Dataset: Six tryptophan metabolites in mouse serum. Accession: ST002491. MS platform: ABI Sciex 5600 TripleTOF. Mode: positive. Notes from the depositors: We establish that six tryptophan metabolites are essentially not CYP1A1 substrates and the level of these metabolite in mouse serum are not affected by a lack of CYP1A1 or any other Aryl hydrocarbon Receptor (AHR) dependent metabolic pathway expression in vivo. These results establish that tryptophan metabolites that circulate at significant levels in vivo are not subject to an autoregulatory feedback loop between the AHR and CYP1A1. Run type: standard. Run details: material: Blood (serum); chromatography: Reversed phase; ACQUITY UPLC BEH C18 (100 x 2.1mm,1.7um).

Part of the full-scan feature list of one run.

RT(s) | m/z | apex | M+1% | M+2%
33 | 265.8616 | 6.8e1 | - | -
33 | 209.9406 | 5.6e1 | - | -
33 | 196.9139 | 5.5e1 | - | -
33 | 221.1537 | 5.4e1 | - | -
33 | 179.1064 | 5.1e1 | - | -
33 | 327.0776 | 3.9e1 | - | -
38 | 193.9211 | 1.3e2 | - | -
38 | 271.1154 | 5.6e1 | - | -
38 | 121.0282 | 5.5e1 | - | -
38 | 125.0953 | 4.0e1 | - | -
41 | 409.2782 | 1.3e2 | - | -
41 | 371.3161 | 1.0e2 | - | -
41 | 412.7655 | 8.7e1 | - | -
41 | 384.3096 | 8.6e1 | - | -
41 | 255.8343 | 8.6e1 | - | -
41 | 245.0986 | 8.1e1 | - | -
41 | 142.9910 | 7.5e1 | - | -
41 | 164.9202 | 7.2e1 | - | -
41 | 128.0195 | 6.9e1 | - | -
41 | 336.1275 | 6.1e1 | - | -
41 | 178.1214 | 5.7e1 | - | -
43 | 313.1434 | 2.2e2 | - | -
43 | 387.1990 | 2.1e2 | - | -
43 | 285.8441 | 1.8e2 | - | -
43 | 330.8160 | 1.4e2 | - | -
43 | 234.9465 | 1.2e2 | - | -
43 | 115.0746 | 1.2e2 | - | -
43 | 165.0894 | 1.1e2 | - | -
43 | 262.9129 | 1.0e2 | - | -
43 | 150.9307 | 9.6e1 | - | -
43 | 137.0585 | 8.6e1 | - | -
43 | 151.0744 | 7.7e1 | - | -
43 | 141.0700 | 6.2e1 | - | -
43 | 183.9301 | 5.7e1 | - | -
43 | 144.9864 | 5.0e1 | - | -
43 | 74.9529 | 4.5e1 | - | -
43 | 148.9771 | 4.5e1 | - | -
45 | 66.0186 | 7.4e1 | - | -
48 | 398.7644 | 8.8e1 | - | -
48 | 215.0886 | 6.0e1 | - | -
48 | 313.8485 | 4.9e1 | - | -
50 | 299.8641 | 8.9e1 | - | -
50 | 239.2361 | 6.9e1 | - | -
50 | 263.8650 | 6.1e1 | - | -
52 | 110.0082 | 1.1e3 | - | -
52 | 214.9165 | 4.6e2 | - | -
52 | 125.9859 | 4.3e2 | - | -
52 | 219.8977 | 4.0e2 | - | -
52 | 56.9644 | 3.9e2 | - | -
52 | 61.0074 | 3.1e2 | - | -
52 | 230.8899 | 2.7e2 | - | -
52 | 247.8935 | 2.5e2 | - | -
52 | 201.8870 | 2.2e2 | - | -
52 | 136.9239 | 2.0e2 | - | -
52 | 161.0120 | 2.0e2 | - | -
52 | 237.8643 | 1.9e2 | - | -
52 | 347.8194 | 1.2e2 | - | -
52 | 322.8723 | 1.2e2 | - | -
52 | 273.8856 | 1.2e2 | - | -
52 | 453.7846 | 1.0e2 | - | -
52 | 54.4969 | 9.3e1 | - | -
52 | 239.8621 | 9.2e1 | - | -
52 | 279.8641 | 8.4e1 | - | -
52 | 145.0337 | 8.3e1 | - | -
52 | 203.9197 | 8.1e1 | - | -
52 | 153.1268 | 8.0e1 | - | -
52 | 253.1787 | 6.5e1 | - | -
52 | 302.8556 | 5.5e1 | - | -
52 | 116.9306 | 5.4e1 | - | -
52 | 108.9611 | 5.4e1 | - | -
52 | 79.0205 | 5.1e1 | - | -
52 | 179.0679 | 4.9e1 | - | -
55 | 297.0852 | 3.1e2 | - | -
55 | 201.8855 | 2.5e2 | - | -
55 | 373.1002 | 2.4e2 | - | -
55 | 140.9611 | 2.3e2 | - | -
55 | 68.9818 | 1.4e2 | - | -
55 | 137.1317 | 1.1e2 | - | -
55 | 160.9623 | 8.5e1 | - | -
55 | 225.9148 | 7.2e1 | - | -
55 | 141.9362 | 7.0e1 | - | -
55 | 166.9544 | 6.2e1 | - | -
57 | 277.8612 | 7.2e1 | - | -
60 | 276.8948 | 1.0e2 | - | -
60 | 217.8594 | 7.8e1 | - | -
62 | 191.9384 | 1.3e2 | - | -
62 | 155.0019 | 9.3e1 | - | -
62 | 139.9875 | 8.4e1 | - | -
62 | 107.9501 | 8.0e1 | - | -
62 | 331.8179 | 7.9e1 | - | -
62 | 313.8484 | 6.8e1 | - | -
62 | 213.9224 | 6.5e1 | - | -
62 | 519.1372 | 6.3e1 | - | -
62 | 387.8263 | 4.5e1 | - | -
64 | 159.0675 | 4.7e2 | - | -
64 | 413.2679 | 2.1e2 | - | -
64 | 293.1961 | 1.5e2 | - | -
64 | 269.1351 | 1.2e2 | - | -
64 | 341.0931 | 1.1e2 | - | -
64 | 296.8575 | 9.9e1 | - | -
